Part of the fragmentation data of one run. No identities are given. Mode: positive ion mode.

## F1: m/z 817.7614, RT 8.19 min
[124.9997 0.02];[184.0737 1.00];[185.0765 0.34];[186.0774 0.12];[799.6929 0.08];[815.1181 0.06].

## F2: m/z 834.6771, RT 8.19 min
[184.0734 0.04];[392.3868 0.01];[518.8579 0.01];[614.6224 0.03];[632.6358 0.06];[768.5494 0.01];[794.5771 0.01];[805.1389 0.06];[831.9387 0.01];[832.0054 0.01];[834.6741 1.00].

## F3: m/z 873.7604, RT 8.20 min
[184.0736 0.19];[576.5045 0.01];[600.5013 0.01];[797.6974 0.03];[815.7019 1.00];[873.7560 0.14].

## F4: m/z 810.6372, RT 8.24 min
[184.0734 0.78];[616.1788 0.04];[669.6190 1.00];[808.0318 0.05].

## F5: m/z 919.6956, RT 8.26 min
[104.1072 0.01];[184.0732 0.02];[576.5112 0.01];[628.4504 0.01];[654.6174 0.06];[725.5534 0.04];[756.5533 0.01];[778.6111 0.18];[821.7014 0.01];[834.5956 0.01];[834.6778 0.01];[835.6953 0.01];[837.6829 0.60];[838.6835 0.02];[840.6828 0.01];[884.7056 0.01];[901.6797 0.01];[916.6274 0.01];[916.6517 0.02];[916.7955 0.01];[919.6891 1.00].

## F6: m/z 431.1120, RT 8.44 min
[116.9684 0.19];[134.9795 0.04];[152.9907 0.02];[177.0245 0.02];[195.0355 0.65];[237.0831 1.00];[238.2921 0.01];[431.1116 0.07].

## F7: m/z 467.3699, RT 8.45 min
[116.9666 0.16];[195.0360 0.03];[467.3711 1.00].

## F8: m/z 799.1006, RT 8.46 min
[217.0179 0.62];[393.0334 0.02];[411.0019 0.01];[411.0471 1.00];[587.0542 0.16];[605.0234 0.02];[605.0741 0.37];[605.1264 0.01];[781.0545 0.03];[781.0835 0.07];[799.1101 0.17].

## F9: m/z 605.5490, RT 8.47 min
[67.0560 0.01];[83.0923 0.01];[95.0892 0.01];[109.1011 0.01];[135.1158 0.02];[147.1212 0.01];[195.0367 0.01];[252.2716 0.02];[253.2723 0.02];[264.2670 0.29];[265.2724 0.23];[268.2605 0.01];[279.1072 0.01];[282.2818 0.02];[283.2872 0.04];[293.2030 0.01];[293.2263 0.01];[341.3663 0.02];[370.3564 0.01];[411.0440 0.03];[493.1952 0.01];[574.5846 0.01];[575.5851 0.01];[587.5941 0.09];[603.6246 0.03];[603.7008 0.01];[605.5490 1.00].

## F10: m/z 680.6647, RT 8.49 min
[59.0629 0.01];[109.1031 0.01];[123.1190 0.01];[239.2364 0.02];[245.2279 0.02];[263.2349 0.07];[313.2680 0.01];[379.2853 0.04];[381.2977 0.08];[383.3145 0.69];[407.3141 1.00];[409.3329 0.06];[435.3462 0.01];[547.4794 0.01];[573.6918 0.02];[575.5024 0.98];[603.5311 0.04];[663.4473 0.03];[663.5529 0.03];[678.4495 0.02];[680.6715 0.02].

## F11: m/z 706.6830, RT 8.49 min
[59.0650 0.15];[59.0762 0.02];[95.0906 0.01];[161.1364 0.02];[161.1570 0.01];[264.2623 0.01];[319.2197 0.01];[319.2411 0.03];[369.3526 0.06];[370.3562 0.11];[383.3095 0.03];[407.3155 0.11];[409.3360 0.09];[435.3462 0.02];[573.4805 0.11];[575.4929 0.07];[629.5291 0.04];[689.5967 0.04];[706.6768 1.00].

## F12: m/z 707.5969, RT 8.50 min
[59.0619 0.03];[59.0653 0.07];[97.1053 0.03];[165.0910 0.23];[175.0848 0.03];[189.0938 0.05];[191.1111 0.09];[203.1058 0.01];[205.1151 0.08];[245.1578 0.08];[369.3567 0.02];[407.3117 0.06];[408.3174 0.06];[409.3312 0.04];[410.3250 0.15];[427.3530 0.56];[427.3919 0.08];[429.3751 0.10];[441.2940 0.04];[445.3660 0.14];[574.4662 0.05];[574.4984 0.02];[602.5195 0.02];[707.5944 1.00].

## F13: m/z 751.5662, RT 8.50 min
[161.1328 0.01];[243.2137 0.01];[287.2784 0.01];[359.2165 0.06];[369.3535 0.03];[370.3604 0.05];[383.2196 0.10];[727.5601 0.10];[751.5642 1.00].

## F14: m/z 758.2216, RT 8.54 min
[147.0658 0.02];[207.0312 0.02];[221.0848 0.03];[266.9987 0.01];[280.1711 0.01];[281.0511 0.18];[295.1032 0.01];[299.0628 0.01];[326.9650 0.01];[341.0171 0.08];[355.0703 0.06];[415.0379 0.06];[429.0886 0.10];[475.0020 0.01];[503.1065 0.16];[741.1961 0.01];[755.8115 0.01];[758.2219 1.00].

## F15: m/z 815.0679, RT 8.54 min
[184.0699 0.03];[232.9891 0.02];[324.9075 0.04];[366.9523 0.03];[425.6707 0.02];[427.0110 0.54];[427.0539 0.05];[444.9857 0.02];[445.0194 0.04];[458.8802 0.01];[500.9255 0.02];[518.9277 0.06];[579.5344 0.01];[603.0320 1.00];[619.0551 0.01];[621.0131 0.06];[621.0392 0.80];[621.0898 0.01];[634.6610 0.02];[647.9019 0.02];[652.6588 0.02];[652.6807 0.01];[797.0625 0.66];[815.0652 0.36].

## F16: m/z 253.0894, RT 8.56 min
[59.0640 0.43];[88.9377 0.02];[114.9527 0.03];[116.9683 0.78];[134.9787 0.06];[152.9897 0.03];[195.0360 1.00];[253.0896 0.09].

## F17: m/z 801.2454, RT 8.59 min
[59.0634 0.13];[217.0167 0.40];[218.0219 0.28];[219.0222 0.12];[355.0731 0.12];[411.0474 0.37];[411.0678 0.04];[412.0513 0.52];[413.0520 0.51];[429.0899 0.06];[431.0074 0.05];[546.9984 0.06];[563.0794 0.11];[587.0524 0.09];[588.0532 0.13];[588.0818 0.04];[589.0500 1.00];[589.0989 0.08];[605.0863 0.04];[606.0699 0.12];[607.0192 0.23];[607.0497 0.03];[607.0817 0.37];[658.9850 0.16];[740.9785 0.14];[741.0212 0.13];[783.0821 0.62];[801.2490 0.89].

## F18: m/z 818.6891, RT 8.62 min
[119.0900 0.01];[184.0750 0.10];[185.0805 0.02];[195.0356 0.03];[265.2588 0.01];[390.1746 0.01];[493.3914 0.06];[517.3947 0.07];[519.4055 0.33];[521.4053 0.04];[521.4301 0.03];[521.4552 0.01];[573.4975 0.01];[577.5262 0.01];[601.5136 0.03];[601.5516 0.02];[603.5233 0.08];[603.5458 0.05];[629.5485 0.02];[633.5744 0.04];[758.5071 0.02];[801.6690 0.07];[818.6973 1.00].

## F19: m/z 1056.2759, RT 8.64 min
[207.0318 0.01];[266.9975 0.01];[281.0503 0.04];[297.0815 0.01];[341.0193 0.04];[355.0708 0.15];[371.1008 0.18];[429.0894 0.08];[445.1187 0.11];[503.1055 0.02];[519.1387 0.03];[593.1624 0.01];[1056.2777 1.00].

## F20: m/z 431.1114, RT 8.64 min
[116.9688 0.22];[134.9805 0.04];[152.9871 0.01];[177.0275 0.02];[195.0357 0.81];[237.0831 1.00];[343.0181 0.03];[355.0753 0.03];[371.1063 0.02];[415.0399 0.02];[431.1081 0.10].

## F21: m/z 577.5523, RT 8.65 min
[57.0757 0.13];[109.1035 0.37];[195.0321 0.49];[265.2567 0.19];[266.9987 0.19];[355.0738 1.00];[575.6956 0.57].

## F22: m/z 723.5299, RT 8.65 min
[135.1188 0.04];[147.1183 0.04];[150.1378 0.03];[175.1449 0.03];[218.1969 0.04];[231.2180 0.03];[233.2300 0.03];[247.2433 0.04];[258.2312 0.03];[287.2730 0.04];[301.2160 0.06];[302.2184 0.06];[319.2267 0.07];[320.2314 0.06];[320.2545 0.03];[355.1968 0.13];[368.2049 0.04];[369.3540 0.89];[369.3805 0.14];[370.3549 0.86];[370.3813 0.03];[375.8434 0.03];[607.3748 0.03];[663.4467 0.12];[688.5732 0.32];[706.4960 0.04];[706.5866 0.06];[723.5339 1.00].

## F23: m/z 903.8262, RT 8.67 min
[293.2101 0.18];[294.2188 0.10];[575.5035 0.30];[576.5047 0.52];[601.5175 0.05];[602.5244 0.09];[603.4634 0.12];[603.5328 0.15];[604.4683 0.15];[604.5358 0.32];[605.4788 0.38];[605.5398 0.03];[606.4792 0.64];[606.5515 0.10];[612.4680 0.02];[623.4995 0.03];[629.4767 0.42];[630.4825 1.00];[631.4949 0.08];[632.4932 0.19];[746.6180 0.03];[852.7039 0.05];[868.7133 0.19];[886.7225 0.44];[886.7720 0.04];[900.8679 0.02];[900.9174 0.03];[903.8162 0.63].

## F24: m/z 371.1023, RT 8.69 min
[73.0485 0.08];[116.9683 0.47];[116.9926 0.02];[118.9850 0.03];[134.9788 0.05];[149.0489 0.02];[152.9890 0.02];[159.0129 0.04];[184.8574 0.04];[190.8817 0.02];[195.0353 1.00];[248.9936 0.04];[250.9667 0.05];[252.9632 0.03];[265.0197 0.06];[266.9992 0.47];[268.9503 0.13];[278.9697 0.02];[281.0472 0.07];[285.0096 0.03];[293.0212 0.03];[295.0063 0.04];[310.9960 0.15];[329.0055 0.30];[329.0339 0.03];[353.0426 0.06];[355.0703 0.62];[371.1020 0.24].

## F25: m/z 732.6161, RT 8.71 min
[184.0710 0.05];[359.2210 0.45];[433.3254 0.01];[599.5089 0.09];[627.5308 0.08];[630.5344 0.05];[715.5884 0.08];[727.5667 1.00];[732.6064 0.82].

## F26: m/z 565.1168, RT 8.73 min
[116.9687 0.03];[159.0128 0.01];[192.9009 0.01];[195.0352 0.27];[237.0820 0.01];[252.9531 0.02];[268.9498 0.02];[294.9987 0.01];[310.9973 0.06];[329.0067 0.14];[353.0461 0.03];[371.0551 1.00].

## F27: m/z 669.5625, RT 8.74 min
[135.1173 0.02];[189.1675 0.01];[233.2209 0.01];[243.2093 0.01];[257.2373 0.03];[259.2473 0.03];[367.3344 0.01];[369.3512 0.33];[381.2893 0.02];[651.6696 0.08];[669.5579 1.00].

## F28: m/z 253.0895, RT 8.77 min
[59.0644 0.46];[88.9377 0.03];[114.9514 0.02];[116.9686 0.85];[134.9787 0.06];[152.9894 0.03];[195.0362 1.00];[253.0883 0.08].

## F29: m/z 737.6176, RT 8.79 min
[59.0626 0.09];[59.0753 0.01];[175.1427 0.01];[355.1908 0.01];[357.1963 0.01];[383.3637 0.03];[384.3703 0.02];[431.2768 0.01];[432.2836 0.01];[481.3246 0.02];[579.5223 0.05];[684.5540 0.01];[702.5792 0.17];[702.6157 0.04];[720.5826 0.03];[725.5527 0.10];[725.6039 0.02];[737.6202 1.00].

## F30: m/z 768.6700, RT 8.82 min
[109.1049 0.01];[137.1319 0.01];[184.0740 0.04];[184.0881 0.02];[282.2731 0.02];[282.2859 0.07];[282.3046 0.02];[389.3052 0.12];[467.3757 0.37];[495.4028 0.45];[578.5226 0.02];[579.5362 0.30];[579.5766 0.01];[627.5220 0.04];[627.5404 0.01];[635.5858 0.03];[768.6692 1.00].

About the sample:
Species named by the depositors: Homo sapiens/Rattus norvegicus
Sample: method: QTOF positive mode
Title: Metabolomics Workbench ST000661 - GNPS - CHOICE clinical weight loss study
